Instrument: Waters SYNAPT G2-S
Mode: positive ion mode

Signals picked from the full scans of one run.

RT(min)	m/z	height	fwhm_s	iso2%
0.38	365.104	5.0e3	9	-
0.38	304.894	4.4e3	9	-
0.38	405.085	4.3e3	9	-
0.38	423.094	4.3e3	9	-
0.38	308.870	3.8e3	7	-
0.38	309.203	3.6e3	11	-
0.38	185.115	3.5e3	9	-
0.38	236.906	3.4e3	11	-
0.38	213.066	3.4e3	9	-
0.38	350.891	3.2e3	9	-
0.38	399.244	3.0e3	13	-
0.38	907.007	2.7e3	9	-
0.38	429.993	2.6e3	21	-
0.38	357.087	2.6e3	13	-
0.38	334.914	2.6e3	9	-
0.38	245.079	2.5e3	17	-
0.38	257.135	2.0e3	17	-
0.38	365.276	2.0e3	9	-
0.38	301.122	1.9e3	9	-
0.38	170.927	1.8e3	13	-
0.38	266.927	1.8e3	11	-
0.38	305.156	1.8e3	13	-
0.38	330.847	1.8e3	11	-
0.38	150.914	1.7e3	9	-
0.38	366.864	1.7e3	9	-
0.38	191.085	1.5e3	21	-
0.38	413.003	1.3e3	9	-
0.38	439.529	1.3e3	32	-
0.38	68.982	1.2e3	9	-
0.38	325.118	1.0e3	9	-
0.38	245.134	1.0e3	9	-
0.38	293.174	9.5e2	19	-
0.38	611.244	8.9e2	41	-
0.38	437.521	8.7e2	15	-
0.38	267.156	8.7e2	19	-
0.38	313.162	8.4e2	36	-
0.38	211.094	8.2e2	23	-
0.38	251.125	7.8e2	17	-
0.38	449.999	7.6e2	13	-
0.43	103.956	1.2e4	13	-
